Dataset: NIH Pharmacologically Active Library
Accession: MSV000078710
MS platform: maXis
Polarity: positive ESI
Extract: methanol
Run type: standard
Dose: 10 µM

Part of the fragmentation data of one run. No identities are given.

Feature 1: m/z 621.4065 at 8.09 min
over 15%: [181.960,190.137,223.163,313.198,329.910,340.367,353.154,384.245,411.142,466.443,579.232,579.331,618.396,619.393]

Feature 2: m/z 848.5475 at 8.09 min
over 15%: [170.089,184.001,184.180,185.108,186.092,186.148,188.141,189.138,285.999,299.057,685.437,686.447,687.423,808.515]

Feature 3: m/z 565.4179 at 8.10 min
over 15%: [90.916,110.061,142.088,158.960,273.166,305.193,341.245,361.255,362.763,495.250,517.318,531.291,562.347,563.377]

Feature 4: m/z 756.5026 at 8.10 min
over 15%: [94.065,95.066,147.073,173.093,184.890,233.101,598.473,607.387,647.432,663.456,683.200,685.437,686.441,687.429]

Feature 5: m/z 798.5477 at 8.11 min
over 15%: [97.101,132.850,133.076,136.112,137.109,320.866,327.082,439.195,466.296,495.258,608.390,610.659,685.427,686.435]

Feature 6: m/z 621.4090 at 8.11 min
up to 15%: [101.051]
over 15%: [129.991,168.931,284.805,340.356,409.141,523.370,580.861,618.445,618.638,619.351,619.400,619.437,621.409]

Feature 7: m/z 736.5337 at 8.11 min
over 15%: [117.096,261.134,301.211,322.194,423.168,434.229,439.225,497.280,497.329,520.320,726.800,734.442,734.533,734.968]

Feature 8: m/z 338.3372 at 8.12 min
over 15%: [97.069,105.070,112.111,113.116,116.060,121.099,128.115,129.992,138.123,143.077,156.172,184.212,194.099,238.118]

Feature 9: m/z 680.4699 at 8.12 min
up to 15%: [497.271,553.328,609.400,665.454]
over 15%: [383.139,439.201,440.214,495.263,496.269,551.325,552.327,607.389,608.395,663.452]

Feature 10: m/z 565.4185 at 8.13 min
up to 15%: [122.856,242.177,562.385,563.458]
over 15%: [149.137,165.101,223.131,226.949,316.344,374.892,414.246,563.318,563.377,565.421]

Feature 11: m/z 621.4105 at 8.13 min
over 15%: [132.986,221.117,263.229,308.810,311.288,340.364,358.357,369.363,441.230,556.355,597.394,618.394,619.399,619.468]

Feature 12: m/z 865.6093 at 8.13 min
over 15%: [164.922,184.901,186.896,199.126,201.073,202.130,202.156,204.160,226.902,301.160,554.230,720.451,861.579,865.613]

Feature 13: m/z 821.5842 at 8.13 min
up to 15%: [143.077,157.080,158.097,158.156,160.113,161.113,337.074,438.278,492.663,532.362]
over 15%: [162.128,685.437,686.445,821.590]

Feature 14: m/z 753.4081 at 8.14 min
over 15%: [70.935,94.065,234.188,236.156,447.170,485.120,576.376,641.923,685.435,686.457,709.374,710.386,711.371,712.394]

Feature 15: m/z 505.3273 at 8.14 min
over 15%: [110.107,121.097,144.071,167.990,184.885,246.092,251.865,272.184,280.855,313.251,339.128,356.145,408.365,503.378]

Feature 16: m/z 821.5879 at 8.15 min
up to 15%: [157.081,158.100,187.961,226.967,685.424]
over 15%: [130.971,161.105,162.133,329.207,561.002,611.378,682.821,686.429,821.596]

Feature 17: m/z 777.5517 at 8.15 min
over 15%: [114.085,118.126,120.979,235.017,285.013,331.195,346.783,440.207,526.691,607.361,607.400,628.749,694.437,713.455]

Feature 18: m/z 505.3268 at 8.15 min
over 15%: [184.886,209.117,215.047,239.188,333.157,337.100,340.165,420.896,449.289,485.124,503.162,503.352,503.427,505.334]

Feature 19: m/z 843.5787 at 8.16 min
over 15%: [93.095,123.945,128.072,163.156,182.189,184.112,185.106,570.357,755.482,756.485,757.500,758.514,765.205,814.589]

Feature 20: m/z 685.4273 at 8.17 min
up to 15%: [107.085,287.933,329.068,364.653,384.392,497.275,499.270,553.314,598.428,609.387,683.074,683.401,683.436]
over 15%: [685.432]

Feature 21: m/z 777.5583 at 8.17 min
up to 15%: [137.102,170.123,172.034,238.897,264.926,363.146,397.870,512.318,551.314,577.354,690.983,719.487]
over 15%: [775.558,777.566]

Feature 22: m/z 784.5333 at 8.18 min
up to 15%: [107.071,123.093,151.962,305.196,384.148,496.264,547.213,551.323,552.320,607.373,608.390]
over 15%: [122.096,124.086,495.264]

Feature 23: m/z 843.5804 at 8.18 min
over 15%: [164.112,178.159,243.130,389.250,467.298,532.016,537.405,591.365,685.426,755.496,756.486,757.513,813.573,814.573]

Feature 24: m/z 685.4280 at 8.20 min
up to 15%: [97.065,330.116,353.733,403.060,427.458,428.261,474.815,493.241,494.179,640.425,677.764,682.748,683.441]
over 15%: [685.432]

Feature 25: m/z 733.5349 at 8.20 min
up to 15%: [109.063,142.972,175.141,227.967,294.188,552.319,655.788,676.283,715.788,730.157,730.504,731.438,731.479]
over 15%: [733.544]

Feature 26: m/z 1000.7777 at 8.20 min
up to 15%: [148.122,383.143,553.335,665.457]
over 15%: [439.199,495.263,496.267,551.324,552.329,607.386,608.392,609.392,663.449,664.450]

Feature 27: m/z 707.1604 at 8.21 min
over 15%: [161.019,225.036,227.042,284.009,299.058,300.079,439.201,485.290,495.262,511.320,551.327,557.989,705.467,707.158]

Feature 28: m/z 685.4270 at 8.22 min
up to 15%: [61.055,135.004,215.146,240.094,242.267,355.081,454.014,497.317,551.707,581.016,661.449,682.432,683.424]
over 15%: [685.434]

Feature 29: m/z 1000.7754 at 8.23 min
over 15%: [383.142,439.202,495.266,496.268,497.273,551.327,552.329,553.336,607.387,608.389,663.453,664.449,665.433,665.471]

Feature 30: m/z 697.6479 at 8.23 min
up to 15%: [158.964,166.141,207.028,223.065,281.057,362.334,641.994,684.987,693.961,694.942]
over 15%: [355.069,359.029,360.321,361.324]

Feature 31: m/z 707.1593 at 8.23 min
up to 15%: [208.039,286.010,342.016,355.073,356.068,439.199,497.287,551.345,705.538]
over 15%: [281.053,299.086,357.057,607.388,707.168]

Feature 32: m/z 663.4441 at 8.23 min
over 15%: [133.069,224.125,318.806,327.083,383.142,439.207,495.261,496.265,551.325,553.337,554.338,607.386,661.453,663.445]

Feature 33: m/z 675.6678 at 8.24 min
up to 15%: [191.176,212.195,221.219]
over 15%: [109.100,111.117,128.106,135.117,149.131,240.228,303.305,321.314,322.313,338.339,339.342]

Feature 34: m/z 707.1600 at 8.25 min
up to 15%: [211.029,216.928,268.989]
over 15%: [168.107,283.048,285.000,299.064,429.090,455.338,545.395,596.683,661.438,705.474,707.166]

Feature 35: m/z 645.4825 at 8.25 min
up to 15%: [84.059,119.045,129.989,138.988,242.953,269.864,434.972,512.189,525.404,605.383,629.328,642.422,643.378]
over 15%: [645.489]

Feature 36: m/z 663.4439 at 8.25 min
over 15%: [73.988,128.954,158.103,269.142,327.074,383.136,411.823,439.205,495.259,496.265,551.332,552.330,661.460,663.451]

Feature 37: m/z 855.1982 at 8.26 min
over 15%: [117.093,165.173,185.112,203.130,208.036,225.064,357.068,358.082,359.020,430.094,534.844,806.496,852.572,855.206]

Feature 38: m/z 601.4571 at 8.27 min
up to 15%: [137.987,148.120,184.894,230.105,307.901,348.653,416.273,468.056,558.351,561.395,588.716,598.388,599.839]
over 15%: [601.462]

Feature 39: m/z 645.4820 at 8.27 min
up to 15%: [181.014,184.885,189.169,218.793,240.954,309.208,439.170,472.870,642.744]
over 15%: [602.453,606.370,637.477,643.403,645.488]

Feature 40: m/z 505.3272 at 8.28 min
over 15%: [129.994,145.098,158.965,184.887,187.149,263.878,276.244,277.184,357.212,371.239,435.238,485.439,503.381,505.334]

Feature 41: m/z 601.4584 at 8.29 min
up to 15%: [283.245,313.194,436.239,459.301,479.494,537.425,563.362,598.878]
over 15%: [98.981,556.340,570.352,581.452,598.128,601.461]

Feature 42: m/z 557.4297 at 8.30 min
up to 15%: [152.151,188.054,258.071,265.137,356.318,383.352,515.288,517.505,535.254,554.858]
over 15%: [129.987,555.366,555.871,557.434]

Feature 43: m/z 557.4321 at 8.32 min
up to 15%: [122.096,204.181,403.277,406.341,490.929,515.330,515.378,517.415,519.395,540.438,554.890,554.902]
over 15%: [555.415,557.435]

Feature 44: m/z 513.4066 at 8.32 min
over 15%: [119.084,149.137,172.863,188.992,199.111,212.893,226.165,261.147,302.149,361.791,386.727,429.288,451.393,511.412]

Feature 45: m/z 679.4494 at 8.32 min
up to 15%: [111.082,121.099,134.993,163.034,170.152,177.163,495.272,517.302,552.315]
over 15%: [338.343,551.333,677.423,677.487,679.459]

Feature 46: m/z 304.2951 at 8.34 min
over 15%: [91.054,93.057,123.068,145.970,176.115,178.887,183.093,211.027,212.238,213.243,260.145,262.110,286.218,288.192]

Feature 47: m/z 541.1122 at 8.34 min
over 15%: [61.974,150.050,156.994,158.006,182.905,184.891,189.167,215.176,216.164,301.057,358.844,403.266,538.383,539.416]

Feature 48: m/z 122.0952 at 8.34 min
up to 15%: [107.021]
over 15%: [56.937,92.048,103.957,106.065,107.073,120.079]

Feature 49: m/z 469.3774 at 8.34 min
over 15%: [123.116,157.191,161.129,174.093,182.031,182.980,183.074,189.011,259.119,274.159,329.174,382.403,408.273,409.267]

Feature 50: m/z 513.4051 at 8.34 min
up to 15%: [97.070,123.123,134.083,189.096,194.896,254.008,318.792,497.416]
over 15%: [145.103,191.138,229.126,309.259,319.817,513.413]

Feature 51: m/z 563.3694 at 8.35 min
over 15%: [114.088,144.007,184.885,186.891,291.163,326.831,371.253,387.252,505.313,518.344,559.417,560.806,561.396,561.556]

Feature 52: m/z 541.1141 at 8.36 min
up to 15%: [74.935,128.982,236.236,283.306,287.031,288.286,328.966,437.214,539.426]
over 15%: [129.987,184.893,282.279,538.411,541.119]

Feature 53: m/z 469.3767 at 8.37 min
over 15%: [62.902,132.989,163.115,171.836,174.114,182.886,184.888,199.125,242.196,303.188,370.176,449.430,467.800,469.381]

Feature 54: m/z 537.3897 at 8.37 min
over 15%: [147.065,149.047,223.069,281.051,282.050,285.028,296.783,299.053,301.050,327.966,344.973,408.768,426.798,537.396]

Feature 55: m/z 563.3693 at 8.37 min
over 15%: [129.990,156.003,158.964,184.888,222.140,282.277,310.311,475.290,519.591,538.840,542.561,560.352,561.391,561.398]

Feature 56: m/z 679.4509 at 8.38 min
over 15%: [105.064,160.975,325.142,327.076,338.348,384.133,439.210,539.390,608.391,641.018,652.076,676.480,677.425,679.458]

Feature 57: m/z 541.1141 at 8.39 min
over 15%: [121.101,149.130,150.023,158.958,205.044,213.160,282.281,301.055,328.966,335.268,346.972,355.080,497.371,541.119]

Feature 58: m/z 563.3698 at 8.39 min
over 15%: [129.986,158.965,184.883,213.922,216.175,224.871,268.924,282.274,524.383,556.628,561.356,561.389,561.508,563.375]

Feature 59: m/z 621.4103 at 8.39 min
over 15%: [117.051,145.963,199.100,216.922,228.136,242.959,290.941,455.203,516.288,561.352,584.399,619.397,619.437,621.416]

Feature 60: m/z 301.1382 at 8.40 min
over 15%: [60.085,105.121,157.086,168.080,170.096,183.104,199.128,210.140,213.108,224.143,238.103,258.148,285.145,299.213]

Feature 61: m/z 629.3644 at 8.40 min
over 15%: [97.060,106.084,122.096,129.987,135.009,153.091,226.951,248.220,299.136,443.168,495.256,524.320,587.444,607.384]

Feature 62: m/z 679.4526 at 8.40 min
over 15%: [123.121,256.753,383.140,401.704,439.193,495.265,541.424,551.328,552.335,637.429,656.892,677.371,677.448,679.459]

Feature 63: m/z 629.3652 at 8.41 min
over 15%: [135.016,183.227,184.891,202.170,250.984,320.888,336.936,357.157,392.195,397.459,475.307,508.763,591.353,615.426]

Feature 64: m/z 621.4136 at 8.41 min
up to 15%: [187.163,240.955,355.672,399.137,439.189,455.193,552.321,579.378,619.359]
over 15%: [495.266,496.255,551.324,619.414,621.419]

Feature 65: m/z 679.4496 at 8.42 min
up to 15%: [133.089,156.083,206.134,391.816,439.203,496.258,564.672]
over 15%: [208.174,383.150,495.254,512.429,551.329,677.448,679.459]

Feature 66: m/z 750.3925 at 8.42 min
over 15%: [274.145,387.209,487.170,489.186,619.359,693.357,694.357,695.348,696.348,707.841,709.376,710.385,711.372,713.368]

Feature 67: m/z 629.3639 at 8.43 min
up to 15%: [107.964,228.139,229.047,235.054,287.155,307.751,415.162,496.277,510.974,575.369,598.212,626.398,627.418]
over 15%: [629.372]

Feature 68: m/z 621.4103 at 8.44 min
up to 15%: [61.918,184.885,236.989,375.232,383.138,455.209,459.272,479.320,516.510,551.321,554.371,567.205]
over 15%: [619.393,621.420]

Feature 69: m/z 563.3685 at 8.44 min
over 15%: [109.113,175.118,184.887,280.295,282.276,291.879,309.321,310.308,476.201,523.372,525.336,547.443,561.340,561.398]

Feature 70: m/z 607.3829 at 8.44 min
over 15%: [123.085,158.968,167.087,184.977,281.037,327.080,383.141,439.201,495.275,496.264,526.290,551.315,604.386,605.406]

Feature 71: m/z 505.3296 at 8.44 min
up to 15%: [95.085,176.155,184.885,211.145,213.102,215.179,398.097,502.386]
over 15%: [127.842,171.065,408.091,503.299,503.419,505.327]

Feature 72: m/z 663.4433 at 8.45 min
over 15%: [189.088,245.032,383.138,385.152,430.278,439.203,440.215,495.198,495.267,496.269,498.268,551.326,552.339,663.443]

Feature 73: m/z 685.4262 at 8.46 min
up to 15%: [117.098,128.956,129.988,205.198,231.182,243.122,277.049,299.059,474.941,629.371,633.709,656.451,683.437]
over 15%: [685.433]

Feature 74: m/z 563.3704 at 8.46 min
up to 15%: [184.896,226.947,241.165,282.267,293.131,315.184,397.243,515.315,524.418,535.355,560.381,561.506]
over 15%: [561.399,563.374]

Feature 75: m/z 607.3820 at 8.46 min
over 15%: [98.989,281.042,285.013,287.151,327.077,328.085,383.144,439.208,440.155,495.264,496.269,541.238,605.094,605.410]

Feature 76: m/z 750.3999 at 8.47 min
up to 15%: [184.890,226.960,276.125,509.377,631.426,653.302]
over 15%: [301.142,521.233,693.352,709.381,710.380,711.385,712.388,713.358]

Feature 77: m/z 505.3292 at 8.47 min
up to 15%: [128.970,174.150,175.073,184.881,277.118,277.175,285.817,353.236,375.266,421.224,451.291]
over 15%: [502.369,503.427,505.330]

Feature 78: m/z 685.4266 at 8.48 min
up to 15%: [107.970,124.083,184.902,236.980,339.139,460.813,516.315,529.138,620.923,629.333,643.417,646.070,683.430]
over 15%: [685.434]

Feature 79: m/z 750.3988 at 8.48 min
up to 15%: [158.961,331.150,475.007,653.283,653.315,653.352,685.432]
over 15%: [693.346,694.344,695.354,709.378,710.380,711.381,712.378]

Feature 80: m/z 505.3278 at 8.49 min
up to 15%: [121.104,263.184]
over 15%: [122.100,129.986,177.120,306.207,355.342,371.160,371.186,461.304,503.225,503.332,503.374,505.334]

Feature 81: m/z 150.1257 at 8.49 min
over 15%: [68.963,106.064,109.057,109.078,117.054,120.085,132.077,133.087,148.113,150.125]

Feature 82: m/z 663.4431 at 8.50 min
over 15%: [327.074,330.891,334.215,371.171,383.141,384.101,427.924,439.195,518.239,551.325,553.312,643.397,661.465,663.453]

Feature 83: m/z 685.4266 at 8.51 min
up to 15%: [107.968,139.070,237.148,271.154,355.289,363.219,371.251,495.321,566.807,597.320,637.729,639.057,683.437]
over 15%: [685.428]

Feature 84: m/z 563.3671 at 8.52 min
over 15%: [128.957,155.084,224.909,226.950,249.184,284.808,311.312,523.430,551.095,560.399,561.345,561.382,561.463,563.372]

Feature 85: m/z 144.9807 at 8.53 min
up to 15%: [116.045]
over 15%: [60.008,97.014,103.955,104.048,105.954,119.057,121.965,130.061,131.060,131.962,133.959,133.993]

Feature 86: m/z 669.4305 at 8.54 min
over 15%: [120.978,128.954,197.977,242.839,284.260,311.295,328.320,331.886,340.352,437.240,584.709,629.394,642.854,669.433]

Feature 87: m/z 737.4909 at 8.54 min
over 15%: [94.065,158.963,175.137,197.980,226.949,227.957,447.286,514.343,551.373,589.648,647.353,669.940,701.426,737.498]

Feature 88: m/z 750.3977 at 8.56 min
up to 15%: [332.155,448.154,471.141,638.293,653.314,655.311,694.347,695.337,713.387]
over 15%: [693.341,709.375,710.379,711.374,712.375]

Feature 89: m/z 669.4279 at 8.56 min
up to 15%: [175.041,406.226]
over 15%: [165.165,225.889,226.949,283.258,312.293,445.772,575.887,620.544,667.410,667.558,667.610,669.436]

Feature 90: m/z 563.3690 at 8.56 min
over 15%: [145.098,152.141,157.091,158.960,199.164,207.883,288.913,341.326,447.274,454.110,487.321,512.553,541.316,561.392]

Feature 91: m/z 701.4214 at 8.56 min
up to 15%: [149.131,252.126,373.743,433.304,461.332,489.552,571.002,587.364,597.372,649.442,673.671,698.480]
over 15%: [699.462,701.426]
